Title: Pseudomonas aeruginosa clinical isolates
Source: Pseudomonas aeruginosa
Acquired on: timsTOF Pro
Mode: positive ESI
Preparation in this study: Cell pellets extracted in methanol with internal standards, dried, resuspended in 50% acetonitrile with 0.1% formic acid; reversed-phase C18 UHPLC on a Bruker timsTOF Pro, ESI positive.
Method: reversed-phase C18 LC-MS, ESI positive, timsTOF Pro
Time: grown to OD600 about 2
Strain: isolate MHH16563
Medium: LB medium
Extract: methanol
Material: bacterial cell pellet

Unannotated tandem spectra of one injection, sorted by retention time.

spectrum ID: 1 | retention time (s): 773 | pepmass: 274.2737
# Product m/z	I(rel)
274.2722	1000
70.0634	300
230.2473	245
199.0446	170
71.0866	148
64.9773	121
257.2649	115
88.0740	112
117.0528	106
198.1283	97
174.0526	94
128.0634	91
194.9857	82
106.0881	73
161.1316	73
81.9599	67
133.0318	67
206.0725	67
//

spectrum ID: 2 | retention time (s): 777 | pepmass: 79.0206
# Product m/z	I(rel)
63.9969	1000
79.0212	298
46.9945	266
62.0178	70
48.9730	66
60.9725	64
77.0388	64
62.9917	62
65.3659	36
//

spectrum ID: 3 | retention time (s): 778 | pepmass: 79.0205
# Product m/z	I(rel)
63.9971	1000
79.0203	172
48.9731	102
61.0113	48
62.9896	41
62.0185	31
72.9388	31
58.5028	23
//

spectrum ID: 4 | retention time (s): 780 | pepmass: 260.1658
# Product m/z	I(rel)
260.1640	1000
167.0697	167
55.0545	158
119.0873	129
157.0852	120
223.1193	120
125.0960	117
116.0614	114
64.9773	106
146.0602	103
174.0569	103
104.0503	100
186.8914	97
115.0542	91
129.1013	91
188.0698	91
184.0762	88
136.0749	82
170.0633	82
182.9153	82
186.2278	82
218.0876	82
214.1619	79
134.0954	76
122.9213	73
183.0678	73
210.9233	65
154.0849	56
185.0808	56
136.9235	53
//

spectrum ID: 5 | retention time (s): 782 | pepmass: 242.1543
# Product m/z	I(rel)
242.1541	1000
184.0759	283
185.0829	93
168.0806	47
159.0688	46
167.0736	36
172.0762	34
183.0680	28
156.0804	26
186.0887	18
145.0529	17
154.0660	13
129.0701	13
169.0851	12
130.0654	11
173.0810	10
198.0927	10
158.0615	10
170.0597	7
166.0652	7
105.0318	6
144.0443	5
128.0608	5
139.0557	5
//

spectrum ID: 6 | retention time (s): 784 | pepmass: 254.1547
# Product m/z	I(rel)
254.1541	1000
159.0672	344
130.0668	307
160.0722	218
210.0908	206
184.0752	181
167.0726	178
225.1138	175
208.0750	166
183.0948	150
95.0831	141
120.0453	126
197.0865	126
142.9387	123
77.0373	117
237.0922	114
97.0642	107
82.0260	104
105.0315	101
209.0886	101
174.0093	95
144.0835	89
134.9447	86
149.0985	86
131.0707	83
196.0688	83
211.0943	83
152.9465	80
185.0870	77
221.0785	77
224.1063	71
96.0880	68
186.0905	64
183.0677	61
221.1086	55
166.0635	46
//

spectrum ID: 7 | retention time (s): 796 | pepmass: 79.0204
# Product m/z	I(rel)
63.9971	1000
79.0207	723
61.0107	179
46.9943	121
62.0182	110
61.0183	65
//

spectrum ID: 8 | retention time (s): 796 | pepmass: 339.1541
# Product m/z	I(rel)
260.1643	1000
62.9815	659
158.0604	594
159.0664	352
186.0906	319
261.1654	315
172.0759	297
57.0690	149
87.0460	105
179.0551	101
70.0624	98
136.0933	98
116.9955	87
201.1237	87
242.0211	83
198.0899	58
//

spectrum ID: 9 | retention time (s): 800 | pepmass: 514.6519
# Product m/z	I(rel)
136.0625	1000
220.9195	205
238.9516	158
131.0732	155
107.0857	151
203.0913	147
181.0609	144
123.1194	140
130.0643	140
229.1575	137
190.0716	130
96.0524	126
451.9894	115
114.0371	108
303.9373	108
144.0949	104
478.1617	104
158.9057	97
391.1021	94
276.8197	86
135.1154	83
342.1703	83
175.9708	79
282.8868	79
422.8282	79
337.1756	72
238.9345	68
470.0172	68
327.0182	65
318.9473	61
464.0319	61
342.1348	58
136.0069	50
//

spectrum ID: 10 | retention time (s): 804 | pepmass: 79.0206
# Product m/z	I(rel)
63.9976	1000
46.9943	437
62.9895	343
48.9729	226
47.9659	167
79.0207	157
63.9899	129
61.0095	123
59.9683	97
60.9743	79
//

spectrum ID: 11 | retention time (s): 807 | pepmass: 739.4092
# Product m/z	I(rel)
229.1557	1000
70.0642	828
188.0457	595
183.1493	261
439.2885	218
71.0676	153
160.0511	150
273.1367	146
301.1317	144
189.0491	100
90.9759	91
129.1053	68
184.1503	62
201.1217	62
443.2591	61
308.0740	59
490.7588	59
614.6967	59
666.2490	59
193.1322	57
398.1815	57
132.9873	55
230.1622	55
440.3030	51
548.2314	51
209.0548	49
473.2708	49
698.6689	49
211.1501	44
110.0743	42
164.9204	42
190.0564	42
399.1848	42
592.8240	42
138.1293	40
229.9102	34
//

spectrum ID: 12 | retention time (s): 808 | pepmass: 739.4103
# Product m/z	I(rel)
229.1555	1000
70.0650	761
188.0463	563
230.1541	163
301.1260	141
157.0952	130
206.0612	121
398.1831	115
80.9470	113
564.4996	110
236.0721	107
235.0784	101
366.9997	99
207.0566	96
439.2875	96
241.1021	93
128.9538	90
351.1569	90
654.7436	90
376.0470	87
550.5011	85
601.0721	82
183.1548	79
211.1428	79
231.0855	79
253.1791	73
271.1076	70
624.6674	70
139.0919	59
172.9321	59
652.6196	56
238.9562	54
574.3015	51
183.1122	48
191.0070	48
511.2669	48
//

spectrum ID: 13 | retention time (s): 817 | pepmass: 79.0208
# Product m/z	I(rel)
63.9972	1000
79.0206	454
48.9737	123
61.0107	87
50.0116	65
62.0180	60
69.4847	54
46.9962	52
//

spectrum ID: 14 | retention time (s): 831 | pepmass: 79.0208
# Product m/z	I(rel)
63.9969	1000
79.0211	242
48.9731	145
61.0096	135
69.4862	107
62.9899	67
77.2683	61
64.9753	58
62.0132	53
53.9393	46
62.0189	43
66.8093	31
46.9939	27
//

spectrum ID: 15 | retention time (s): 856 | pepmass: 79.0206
# Product m/z	I(rel)
63.9970	1000
61.0107	256
79.0215	252
62.0176	102
62.9906	98
69.4861	58
65.0017	41
60.9713	35
46.9944	22
64.3727	19
71.2755	18
//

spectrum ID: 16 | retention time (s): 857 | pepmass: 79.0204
# Product m/z	I(rel)
63.9973	1000
79.0205	601
46.9944	169
62.9894	109
64.9685	86
48.9738	67
64.9751	67
60.4790	63
61.0102	53
//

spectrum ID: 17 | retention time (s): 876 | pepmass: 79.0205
# Product m/z	I(rel)
63.9977	1000
79.0204	752
46.9943	144
48.9742	131
61.0125	114
62.9929	87
//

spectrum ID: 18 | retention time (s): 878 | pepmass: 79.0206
# Product m/z	I(rel)
63.9968	1000
79.0206	529
61.0100	323
62.0177	263
51.0237	74
62.9892	51
74.4831	42
//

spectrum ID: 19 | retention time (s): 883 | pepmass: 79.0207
# Product m/z	I(rel)
63.9976	1000
79.0210	405
61.0107	132
62.0175	107
64.9743	56
60.9217	32
64.9956	31
77.0383	27
46.9930	26
47.7050	12
47.7729	12
//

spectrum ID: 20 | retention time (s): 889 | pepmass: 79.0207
# Product m/z	I(rel)
63.9973	1000
79.0205	343
61.0100	155
62.0187	109
65.4786	95
48.9726	76
63.0177	74
72.9909	74
46.9947	70
//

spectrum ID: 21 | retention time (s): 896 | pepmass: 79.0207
# Product m/z	I(rel)
63.9975	1000
79.0201	272
62.0187	172
46.9950	134
48.9741	131
62.9897	106
//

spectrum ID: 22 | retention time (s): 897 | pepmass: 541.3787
# Product m/z	I(rel)
272.2011	1000
270.1857	950
184.0764	425
159.0682	420
185.0838	298
271.1892	279
172.0762	169
186.0892	92
273.2041	91
168.0808	67
160.0737	46
173.0816	44
198.0913	35
130.0653	20
200.1071	15
//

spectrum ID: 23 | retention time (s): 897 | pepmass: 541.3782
# Product m/z	I(rel)
272.2011	1000
270.1856	712
184.0761	323
159.0684	293
185.0842	209
271.1891	194
172.0757	186
273.2051	74
186.0898	61
168.0810	49
173.0835	36
160.0733	33
198.0923	32
200.1069	14
158.0623	12
//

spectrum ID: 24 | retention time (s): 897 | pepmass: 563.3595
# Product m/z	I(rel)
294.1835	1000
292.1674	848
293.1693	345
274.2086	194
273.2034	150
272.1987	147
290.2012	115
172.0748	94
160.0709	88
289.1982	85
295.1866	72
159.0687	60
270.1928	59
260.8741	44
345.0934	41
384.8256	41
295.1177	40
296.1895	38
161.0757	36
224.9371	36
90.9832	35
185.0850	35
293.1334	33
298.2050	33
310.1801	33
311.1820	33
334.2390	33
186.0933	32
226.9470	32
173.0930	28
291.8893	27
503.2031	23
312.1971	22
188.0934	21
293.0740	21
295.2117	21
//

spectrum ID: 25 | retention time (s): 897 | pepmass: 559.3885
# Product m/z	I(rel)
272.2013	1000
288.1957	604
159.0681	530
270.1849	366
172.0762	238
273.2046	234
184.0761	161
289.1991	161
186.0903	134
271.1880	117
185.0831	113
160.0720	67
292.1679	65
158.0607	37
162.0550	36
168.0812	30
173.0807	26
187.0959	24
198.0921	21
130.0657	21
144.0441	20
290.2026	20
175.0628	19
274.2094	17
120.0470	14
214.1216	13
200.1080	12
//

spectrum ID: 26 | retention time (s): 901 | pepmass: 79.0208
# Product m/z	I(rel)
63.9973	1000
79.0207	411
64.9750	108
61.0102	94
48.9759	81
64.4511	26
//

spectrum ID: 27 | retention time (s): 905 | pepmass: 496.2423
# Product m/z	I(rel)
496.2433	1000
124.9378	546
167.9821	141
185.9920	134
117.0559	113
198.9739	103
176.9932	101
251.1332	78
477.3360	78
333.9981	76
62.9805	73
142.9480	71
415.3045	68
436.1854	65
335.2133	63
455.2020	60
294.9372	58
382.1584	55
481.1895	55
187.0555	50
454.1996	45
435.1918	43
185.8391	38
214.9713	38
//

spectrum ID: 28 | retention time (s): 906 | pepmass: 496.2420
# Product m/z	I(rel)
496.2454	1000
124.9386	616
185.9911	394
117.0546	132
295.1549	132
142.9478	126
321.2109	116
435.1944	116
453.2122	113
172.8275	110
167.9809	106
430.1775	103
451.2823	90
145.9995	87
252.1249	87
454.1976	71
198.9731	58
125.0578	55
332.2262	55
457.0385	48
//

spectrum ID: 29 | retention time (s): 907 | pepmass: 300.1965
# Product m/z	I(rel)
300.1956	1000
183.0680	195
198.0940	140
158.0604	138
159.0688	137
130.0675	134
172.0770	130
71.0480	93
146.0629	93
184.0762	86
226.1248	81
188.0713	78
116.0511	77
174.0539	73
145.0531	67
209.0779	65
282.1903	65
283.1551	64
199.0947	59
160.0768	57
233.0763	55
212.1048	54
144.0448	49
163.0566	49
103.0601	46
283.1890	46
102.0464	44
123.1178	44
154.0651	42
130.0274	36
131.0505	31
141.9883	31
//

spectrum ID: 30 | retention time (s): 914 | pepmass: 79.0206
# Product m/z	I(rel)
63.9972	1000
79.0210	607
61.0098	189
62.0181	175
46.9938	121
58.5046	110
48.9729	56
77.0375	48
//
